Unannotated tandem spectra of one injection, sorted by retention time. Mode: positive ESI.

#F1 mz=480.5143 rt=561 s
87.045|0.092
98.985|0.724
100.985|0.181
138.135|0.105
165.069|0.095
229.242|0.099
267.170|0.234
312.142|0.145
467.562|0.125
480.518|1.000

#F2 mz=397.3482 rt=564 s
83.088|0.092
109.066|0.054
125.133|0.089
148.119|0.047
159.042|0.047
228.233|0.061
257.223|0.047
327.264|0.056
395.230|0.050
397.349|1.000

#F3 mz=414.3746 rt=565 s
86.062|0.108
151.075|0.282
163.113|0.104
175.116|0.082
177.093|0.089
185.127|0.079
328.314|0.130
355.659|0.114
387.330|0.079
414.371|1.000

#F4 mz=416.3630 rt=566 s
133.104|0.067
150.068|0.277
151.075|1.000
152.081|0.057
177.093|0.113
191.106|0.186
192.111|0.067
249.146|0.051
414.373|0.427
416.365|0.778

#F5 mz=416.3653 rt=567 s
150.070|0.091
151.076|0.612
152.081|0.077
164.087|0.047
177.092|0.059
191.106|0.186
205.127|0.077
219.136|0.041
414.374|0.239
416.364|1.000

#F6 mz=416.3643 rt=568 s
122.074|0.048
135.082|0.052
150.067|0.136
151.075|1.000
152.080|0.098
177.090|0.053
178.092|0.055
191.107|0.219
414.372|0.102
416.365|0.872

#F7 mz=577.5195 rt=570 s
97.101|0.063
111.118|0.044
129.093|0.049
149.135|0.047
247.241|0.080
263.239|0.071
265.253|0.299
297.280|1.000
298.284|0.206
575.409|0.061

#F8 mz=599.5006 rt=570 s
117.092|0.071
137.112|0.101
148.010|0.065
166.094|0.107
255.238|0.069
569.299|0.067
583.369|0.059
595.894|0.059
597.508|0.101
599.506|1.000

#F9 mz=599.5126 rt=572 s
166.099|0.985
171.117|0.477
304.226|0.612
311.283|0.418
353.198|0.299
582.438|0.388
596.514|0.448
596.895|0.343
597.425|1.000
597.499|0.746

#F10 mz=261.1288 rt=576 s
135.083|0.111
185.141|0.129
261.130|1.000

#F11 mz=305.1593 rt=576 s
91.052|0.096
104.012|0.057
212.238|0.051
226.036|0.068
252.308|0.041
303.148|0.082
303.230|0.092
305.158|1.000

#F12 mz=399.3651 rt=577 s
85.100|0.095
97.065|0.139
109.064|0.095
109.105|0.131
161.093|0.092
274.122|0.100
379.313|0.084
381.351|0.089
397.775|0.084
399.362|1.000

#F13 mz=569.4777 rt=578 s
111.119|0.086
280.066|0.091
375.396|0.078
510.458|0.091
553.471|0.112
566.357|0.075
566.562|0.241
567.450|0.225
567.905|0.107
569.476|1.000

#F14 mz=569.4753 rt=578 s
151.148|0.073
239.261|0.073
310.315|0.171
510.495|0.103
522.496|0.108
534.521|0.078
566.572|0.138
567.410|0.075
567.460|0.224
569.479|1.000

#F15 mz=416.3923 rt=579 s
83.085|0.077
86.106|0.062
121.101|0.091
133.086|0.064
175.148|0.067
189.161|0.067
205.191|0.086
332.222|0.067
353.909|0.069
416.389|1.000

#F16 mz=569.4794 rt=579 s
256.261|0.193
282.281|0.334
311.313|0.184
510.487|0.239
510.521|0.138
534.515|0.147
552.531|0.144
566.568|0.141
567.468|0.353
569.471|1.000

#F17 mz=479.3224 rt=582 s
89.065|0.069
98.985|0.288
134.999|0.067
267.172|0.177
311.133|0.134
421.192|0.085
435.354|0.159
436.355|0.062
455.922|0.069
479.325|1.000

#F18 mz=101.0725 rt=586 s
100.076|0.056
101.072|1.000

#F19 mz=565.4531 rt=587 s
254.123|0.074
281.245|0.082
282.276|0.261
309.320|0.100
310.312|0.169
327.323|0.113
514.238|0.110
562.323|0.115
563.387|0.292
565.448|1.000

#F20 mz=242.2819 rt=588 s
85.100|0.081
99.120|0.096
181.875|0.099
182.093|0.075
213.112|0.046
223.169|0.067
242.286|1.000

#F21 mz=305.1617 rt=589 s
168.038|0.875
212.238|0.563
220.093|0.500
251.921|1.000
265.083|0.594
303.141|0.687
303.302|0.594

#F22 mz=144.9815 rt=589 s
85.041|0.046
121.966|1.000
131.963|0.168
144.982|0.581

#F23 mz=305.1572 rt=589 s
91.056|0.033
168.040|0.066
190.018|0.048
212.241|0.112
233.935|0.057
253.220|0.033
303.141|0.099
305.159|1.000

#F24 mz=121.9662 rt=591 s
121.964|0.990
122.069|1.000
122.094|0.818

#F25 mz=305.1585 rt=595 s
91.050|0.564
170.032|0.473
219.123|0.491
249.302|0.837
303.102|0.400
303.142|1.000
303.201|0.364

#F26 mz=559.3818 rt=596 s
115.054|0.088
123.095|0.074
125.073|0.101
170.028|0.101
203.111|0.074
414.379|0.068
434.697|0.088
499.282|0.081
557.541|0.074
559.381|1.000

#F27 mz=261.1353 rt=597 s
135.076|0.105
201.090|0.070
203.124|0.073
261.132|1.000

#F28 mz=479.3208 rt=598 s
98.989|0.074
124.038|0.067
189.087|0.064
197.219|0.056
242.251|0.077
267.172|0.097
286.119|0.064
311.136|0.103
477.293|0.077
479.326|1.000

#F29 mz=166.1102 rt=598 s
83.061|0.111
102.054|0.043
107.062|0.064
124.088|1.000
125.072|0.102
146.097|0.070

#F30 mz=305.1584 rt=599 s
175.114|0.048
212.242|0.118
269.309|0.061
303.071|0.030
303.144|0.166
305.157|1.000

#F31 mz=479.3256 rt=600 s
98.987|0.265
124.936|0.043
215.093|0.056
267.175|0.077
311.140|0.083
399.238|0.056
419.251|0.060
435.364|0.099
471.749|0.047
479.324|1.000

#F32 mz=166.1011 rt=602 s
83.055|0.051
84.056|0.040
123.091|0.056
124.088|1.000
136.155|0.042
148.088|0.045
149.092|0.064
166.098|0.712

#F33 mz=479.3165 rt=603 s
87.039|0.044
98.983|0.065
124.938|0.064
140.011|0.037
268.179|0.041
305.264|0.036
308.147|0.040
375.308|0.051
427.979|0.032
479.323|1.000

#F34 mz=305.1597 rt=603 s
91.051|0.060
147.016|0.082
170.036|0.160
177.165|0.051
190.015|0.082
213.243|0.151
280.860|0.112
303.144|0.169
305.159|1.000

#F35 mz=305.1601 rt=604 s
80.950|0.528
87.978|0.340
91.054|1.000
101.072|0.472
190.019|0.377
194.157|0.604
212.240|0.944
229.029|0.359
303.118|0.510
303.186|0.510

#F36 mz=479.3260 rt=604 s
98.984|0.142
107.087|0.079
124.945|0.105
133.085|0.073
299.192|0.066
311.137|0.178
436.368|0.068
476.292|0.081
477.189|0.097
479.324|1.000

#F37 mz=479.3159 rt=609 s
98.985|1.000
124.938|0.486
193.194|0.271
227.195|0.178
243.140|0.383
267.171|0.243
311.132|0.402
412.250|0.290
436.354|0.206
477.024|0.196

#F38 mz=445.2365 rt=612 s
237.114|0.092
274.174|0.079
341.199|0.089
400.235|0.072
422.996|0.105
442.450|0.086
443.255|0.132
443.294|0.395
443.335|0.181
445.242|1.000

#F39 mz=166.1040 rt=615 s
83.061|0.072
123.062|0.060
124.088|1.000
125.093|0.138
148.092|0.184

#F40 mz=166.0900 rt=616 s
83.061|0.163
123.080|0.140
124.088|1.000
125.086|0.089
126.074|0.097
135.136|0.097
148.092|0.093
149.076|0.124

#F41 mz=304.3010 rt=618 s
91.053|0.159
104.007|0.061
151.007|0.059
169.039|0.078
174.044|0.056
246.044|0.073
304.303|1.000

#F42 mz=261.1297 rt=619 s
90.977|0.127
214.048|0.046
259.112|0.061
261.130|1.000

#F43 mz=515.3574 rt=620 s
101.076|0.138
218.873|0.070
256.262|0.108
277.093|0.076
345.151|0.051
359.368|0.068
437.315|0.054
472.976|0.054
513.381|0.051
515.352|1.000

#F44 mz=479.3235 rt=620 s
124.938|0.082
242.285|0.082
284.256|0.067
294.228|0.067
309.212|0.088
311.141|0.144
312.147|0.076
332.918|0.065
436.958|0.129
479.322|1.000

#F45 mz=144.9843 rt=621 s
121.966|1.000
131.962|0.351
144.982|0.264

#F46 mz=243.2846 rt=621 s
85.104|0.537
87.108|0.159
113.141|0.220
166.206|0.140
173.106|0.122
243.285|1.000

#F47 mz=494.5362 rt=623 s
188.036|0.289
303.145|0.178
306.095|0.259
431.389|0.170
450.957|0.193
459.941|0.170
490.440|0.163
491.335|0.274
491.987|0.156
494.529|1.000

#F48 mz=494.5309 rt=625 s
187.038|1.000
221.039|0.676
239.979|0.765
242.281|0.736
255.880|0.618
359.148|0.676
450.972|0.765
454.335|0.647
474.977|0.795
490.763|0.647

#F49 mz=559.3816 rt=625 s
87.045|0.084
178.024|0.087
294.215|0.102
492.946|0.063
513.301|0.063
515.329|0.099
556.528|0.072
557.527|0.104
557.576|0.066
559.387|1.000

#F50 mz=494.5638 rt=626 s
95.049|0.078
145.088|0.060
147.014|0.060
158.961|0.067
195.902|0.053
240.267|0.060
269.294|0.078
270.321|0.055
429.030|0.055
494.561|1.000

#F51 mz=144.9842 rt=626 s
121.966|1.000
131.963|0.200
144.983|0.250

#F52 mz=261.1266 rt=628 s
164.108|0.097
172.118|0.067
205.096|0.070
261.129|1.000

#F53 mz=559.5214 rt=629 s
90.980|0.022
261.163|0.022
364.862|0.026
435.356|0.022
461.799|0.025
510.022|0.020
515.305|0.029
556.950|0.033
557.495|0.025
559.517|1.000

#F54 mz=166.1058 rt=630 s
84.043|0.076
124.087|1.000
125.081|0.054

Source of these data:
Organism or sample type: Homo sapiens
Instrument: maXis
Preparation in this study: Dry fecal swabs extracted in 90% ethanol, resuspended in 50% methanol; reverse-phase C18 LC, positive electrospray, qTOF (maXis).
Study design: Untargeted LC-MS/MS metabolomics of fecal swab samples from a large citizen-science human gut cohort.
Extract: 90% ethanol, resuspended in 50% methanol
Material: feces
Clinical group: healthy
Study: AmericanGut3K dataset
MassIVE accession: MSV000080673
